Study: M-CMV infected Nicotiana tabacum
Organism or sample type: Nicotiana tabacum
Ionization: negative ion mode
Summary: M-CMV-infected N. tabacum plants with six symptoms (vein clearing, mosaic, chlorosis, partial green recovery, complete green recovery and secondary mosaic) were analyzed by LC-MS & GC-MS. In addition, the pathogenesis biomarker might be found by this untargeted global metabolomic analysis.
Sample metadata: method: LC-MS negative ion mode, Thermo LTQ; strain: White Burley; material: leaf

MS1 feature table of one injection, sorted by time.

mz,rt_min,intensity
273.3,4.95,8.4e2
714.3,4.95,7.9e2
459.1,4.95,7.8e2
432.6,4.95,7.4e2
144.2,4.96,4.6e3
351.3,4.96,4.1e3
437.2,4.96,2.7e3
366.3,4.96,8.5e2
890.6,4.96,8.0e2
431.2,4.96,7.8e2
581.4,4.96,7.4e2
569.3,4.97,6.4e3
591.5,4.97,1.3e3
668.5,4.97,1.3e3
354.3,4.97,1.3e3
387.4,4.97,1.0e3
985.9,4.97,9.5e2
202.2,4.97,8.3e2
681.4,4.97,8.1e2
319.3,4.98,2.7e3
365.3,4.98,1.2e3
699.5,4.98,9.4e2
671.6,4.98,8.2e2
695.7,4.98,8.1e2
935.4,4.98,7.9e2
938.6,4.98,7.8e2
771.4,4.98,7.6e2
565.1,4.98,1.8e3
249.3,4.98,1.1e3
756.5,4.98,1.1e3
624.8,4.98,8.3e2
585.4,4.98,7.8e2
307.2,4.99,4.4e3
236.2,4.99,1.8e3
196.1,4.99,1.2e3
713.6,4.99,1.1e3
652.5,4.99,1.0e3
789.5,4.99,9.3e2
939.5,4.99,8.5e2
698.4,5.00,2.8e3
373.0,5.00,2.4e3
238.3,5.00,1.5e3
843.1,5.00,1.2e3
742.7,5.00,1.1e3
523.4,5.00,1.0e3
730.6,5.00,9.9e2
672.6,5.00,9.6e2
859.9,5.00,8.4e2
388.9,5.00,8.2e2
965.1,5.00,7.5e2
945.6,5.00,7.5e2
326.4,5.01,1.1e3
407.1,5.01,9.7e2
455.3,5.01,9.4e2
666.7,5.01,9.0e2
683.2,5.01,9.0e2
679.6,5.01,8.3e2
429.2,5.01,7.7e2
536.8,5.01,7.5e2
383.1,5.02,5.7e3
228.5,5.02,5.0e3
417.0,5.02,3.3e3
519.4,5.02,3.0e3
111.1,5.02,2.8e3
341.2,5.02,2.3e3
500.7,5.02,1.6e3
651.5,5.02,1.3e3
444.3,5.02,1.2e3
408.4,5.02,9.9e2
259.1,5.02,8.6e2
909.7,5.02,7.6e2
356.8,5.02,2.8e3
401.4,5.02,2.5e3
424.4,5.02,1.6e3
838.9,5.02,9.8e2
665.2,5.02,8.7e2
801.4,5.02,8.3e2
813.1,5.02,8.2e2
710.4,5.02,7.5e2
662.7,5.02,7.3e2
168.1,5.03,3.3e3
364.5,5.03,2.0e3
296.5,5.03,1.5e3
877.6,5.03,1.0e3
541.3,5.03,9.5e2
625.5,5.03,9.4e2
714.6,5.03,8.1e2
221.2,5.04,4.5e3
707.4,5.04,4.1e3
427.4,5.04,3.4e3
239.1,5.04,3.4e3
697.0,5.04,3.4e3
235.2,5.04,3.2e3
428.1,5.04,2.9e3
898.8,5.04,2.9e3
412.7,5.04,2.4e3
220.2,5.04,1.8e3
469.2,5.04,1.5e3
729.7,5.04,1.4e3
415.1,5.04,1.3e3
681.4,5.04,1.1e3
421.1,5.04,1.1e3
446.3,5.04,1.1e3
524.6,5.04,1.1e3
685.3,5.04,1.0e3
706.7,5.04,8.7e2
537.5,5.04,8.2e2
508.5,5.04,8.2e2
474.9,5.05,4.9e3
413.1,5.05,3.6e3
305.3,5.05,2.7e3
400.6,5.05,2.4e3
426.7,5.05,2.2e3
387.2,5.05,1.9e3
416.2,5.05,1.5e3
432.3,5.05,1.3e3
604.7,5.05,1.1e3
495.3,5.05,1.1e3
240.2,5.05,1.0e3
705.4,5.05,9.2e2
466.6,5.05,9.1e2
272.3,5.05,9.0e2
398.3,5.05,8.8e2
515.3,5.05,8.4e2
443.2,5.05,7.5e2
593.1,5.06,5.9e3
404.6,5.06,1.3e3
522.8,5.06,1.1e3
673.2,5.06,1.1e3
286.5,5.06,9.2e2
769.7,5.06,8.9e2
541.6,5.06,8.6e2
528.5,5.06,8.4e2
477.2,5.06,7.6e2
523.4,5.06,2.2e3
709.4,5.06,1.5e3
944.6,5.06,1.0e3
712.5,5.06,9.9e2
633.0,5.06,9.7e2
703.4,5.06,8.0e2
529.3,5.06,7.3e2
247.1,5.07,6.3e3
389.3,5.07,1.4e3
433.3,5.07,1.0e3
493.4,5.07,8.8e2
418.6,5.07,8.8e2
894.9,5.07,8.2e2
471.2,5.07,8.1e2
280.4,5.08,4.0e3
408.9,5.08,3.4e3
410.3,5.08,2.4e3
425.4,5.08,1.5e3
231.1,5.08,1.3e3
561.3,5.08,9.9e2
861.4,5.08,9.6e2
567.3,5.08,9.5e2
566.4,5.08,8.5e2
687.6,5.08,8.2e2
591.3,5.08,8.1e2
788.4,5.08,7.8e2
380.4,5.09,4.1e3
257.2,5.09,3.4e3
593.3,5.09,2.8e3
482.5,5.09,2.3e3
96.2,5.09,1.9e3
627.1,5.09,1.8e3
513.3,5.09,1.7e3
481.4,5.09,1.4e3
391.1,5.09,1.1e3
459.3,5.09,1.0e3
694.7,5.09,9.4e2
370.3,5.09,7.5e2
267.3,5.10,4.5e3
697.6,5.10,2.2e3
396.3,5.10,1.7e3
402.5,5.10,1.5e3
920.9,5.10,8.6e2
579.2,5.10,6.6e3
791.5,5.10,3.4e3
545.3,5.10,3.3e3
268.4,5.10,1.8e3
502.5,5.10,1.4e3
408.4,5.10,9.7e2
666.3,5.10,7.5e2
349.3,5.11,3.0e3
426.3,5.11,2.8e3
400.4,5.11,2.7e3
484.6,5.11,1.6e3
696.6,5.11,1.5e3
499.3,5.11,1.2e3
641.4,5.11,8.0e2
477.5,5.11,8.0e2
746.4,5.11,7.7e2
137.0,5.12,7.0e3
483.5,5.12,1.7e3
432.7,5.12,1.2e3
224.2,5.12,1.2e3
473.2,5.12,1.0e3
547.4,5.12,9.9e2
609.6,5.12,9.9e2
416.5,5.12,9.1e2
140.0,5.12,8.9e2
322.3,5.13,4.5e3
501.3,5.13,3.7e3
341.4,5.13,2.6e3
182.2,5.13,2.0e3
586.9,5.13,1.5e3
230.1,5.13,1.4e3
605.5,5.13,1.1e3
872.2,5.13,1.0e3
839.1,5.13,9.9e2
626.7,5.13,9.6e2
789.0,5.13,9.1e2
585.3,5.13,8.1e2
375.2,5.13,3.5e3
377.2,5.13,2.9e3
237.2,5.13,1.9e3
646.8,5.13,1.3e3
546.4,5.13,1.1e3
275.3,5.13,1.0e3
699.1,5.14,5.2e3
206.3,5.14,3.1e3
964.8,5.14,9.2e2
288.1,5.15,5.4e3
621.2,5.15,4.1e3
392.6,5.15,2.4e3
289.2,5.15,1.8e3
414.4,5.15,1.4e3
271.4,5.16,6.3e3
351.3,5.16,3.6e3
421.5,5.16,3.3e3
111.2,5.16,2.9e3
443.3,5.16,2.1e3
342.4,5.16,1.8e3
527.3,5.16,1.5e3
460.6,5.16,1.5e3
394.6,5.16,1.3e3
517.1,5.16,1.2e3
259.1,5.16,1.0e3
653.2,5.16,1.0e3
659.8,5.16,9.7e2
249.2,5.17,5.8e3
921.6,5.17,5.5e3
629.4,5.17,3.2e3
627.4,5.17,3.1e3
628.5,5.17,2.7e3
643.3,5.17,2.2e3
669.7,5.17,2.1e3
690.4,5.17,1.8e3
559.4,5.17,1.7e3
379.2,5.17,1.6e3
467.2,5.17,1.4e3
538.4,5.17,1.2e3
536.5,5.17,1.1e3
533.6,5.17,9.6e2
925.8,5.17,9.5e2
751.5,5.17,9.1e2
717.7,5.17,9.0e2
269.3,5.17,6.6e3
356.7,5.17,3.5e3
462.5,5.17,1.3e3
441.4,5.17,9.5e2
416.2,5.18,1.1e3
740.9,5.18,9.7e2
246.2,5.18,8.5e2
471.3,5.18,8.4e2
96.3,5.19,3.3e3
613.3,5.19,2.4e3
898.9,5.19,2.1e3
689.4,5.19,1.7e3
552.4,5.19,1.3e3
875.0,5.19,1.2e3
701.4,5.19,9.0e2
729.7,5.19,8.9e2
687.5,5.19,8.7e2
325.3,5.20,6.7e3
301.3,5.20,3.4e3
362.7,5.20,2.1e3
282.6,5.20,2.1e3
439.5,5.20,9.8e2
264.4,5.21,6.2e3
359.4,5.21,3.3e3
461.4,5.21,2.6e3
126.1,5.21,1.9e3
266.4,5.21,1.5e3
503.3,5.21,1.5e3
943.3,5.21,1.4e3
576.4,5.21,1.4e3
821.7,5.21,9.2e2
820.7,5.21,8.2e2
193.3,5.21,7.1e3
382.5,5.21,5.9e3
691.3,5.21,5.0e3
412.4,5.21,4.4e3
152.1,5.21,4.1e3
455.2,5.21,4.0e3
136.1,5.21,3.6e3
290.3,5.21,3.4e3
394.2,5.21,2.9e3
104.1,5.21,2.6e3
474.5,5.21,2.2e3
390.8,5.21,2.0e3
699.4,5.21,1.9e3
491.4,5.21,1.8e3
418.5,5.21,1.4e3
745.5,5.21,1.3e3
770.7,5.21,1.3e3
728.5,5.21,1.2e3
488.7,5.21,9.1e2
539.5,5.21,8.1e2
395.3,5.22,6.1e3
358.2,5.22,1.6e3
875.5,5.22,1.5e3
431.2,5.22,1.5e3
498.8,5.22,9.4e2
685.0,5.23,4.6e3
197.3,5.23,4.3e3
683.8,5.23,2.7e3
451.3,5.23,1.9e3
655.5,5.23,1.6e3
409.4,5.23,1.4e3
758.8,5.23,1.0e3
531.5,5.23,8.8e2
747.4,5.23,8.4e2
594.3,5.24,3.9e3
537.3,5.24,3.6e3
369.4,5.24,3.1e3
373.6,5.24,1.9e3
695.2,5.24,1.9e3
726.8,5.24,1.6e3
787.7,5.24,1.6e3
108.0,5.24,1.5e3
827.9,5.24,1.4e3
240.2,5.24,9.9e2
535.4,5.24,8.7e2
657.3,5.24,5.9e3
643.3,5.24,5.4e3
596.6,5.24,4.9e3
270.3,5.24,3.4e3
659.4,5.24,2.3e3
477.5,5.24,1.3e3
515.6,5.24,9.3e2
642.6,5.25,1.3e3
722.4,5.25,8.0e2
399.2,5.26,5.5e3
489.5,5.26,2.2e3
465.1,5.26,2.1e3
453.4,5.26,1.6e3
677.5,5.26,1.2e3
888.5,5.26,9.4e2
529.3,5.26,4.0e3
337.4,5.26,3.5e3
132.2,5.26,3.3e3
876.4,5.26,2.1e3
436.9,5.26,9.9e2
397.2,5.27,5.8e3
675.3,5.27,2.8e3
398.4,5.27,2.6e3
211.2,5.27,2.4e3
428.5,5.27,2.2e3
651.5,5.27,2.0e3
384.5,5.28,4.4e3
90.1,5.28,2.6e3
268.4,5.28,2.6e3
85.0,5.28,1.5e3
414.2,5.28,1.3e3
874.6,5.28,1.3e3
502.6,5.28,1.2e3
744.9,5.28,1.1e3
342.5,5.28,1.0e3
821.9,5.28,8.7e2
258.3,5.28,7.5e2
339.3,5.29,6.8e3
118.1,5.29,5.1e3
373.3,5.29,3.8e3
726.1,5.29,1.8e3
725.4,5.29,1.5e3
509.4,5.29,1.3e3
501.5,5.29,1.3e3
641.4,5.29,1.2e3
477.1,5.29,1.1e3
714.7,5.29,1.0e3
247.2,5.29,9.6e2
752.6,5.29,8.9e2
597.1,5.29,6.5e3
243.2,5.29,6.3e3
358.5,5.29,5.9e3
233.3,5.29,5.7e3
148.1,5.29,3.4e3
709.6,5.29,3.1e3
244.1,5.29,2.7e3
961.0,5.29,2.4e3
774.4,5.29,2.3e3
898.5,5.29,2.2e3
364.6,5.29,2.2e3
611.5,5.29,2.0e3
711.2,5.29,2.0e3
960.6,5.29,1.8e3
707.5,5.29,1.7e3
362.2,5.29,1.6e3
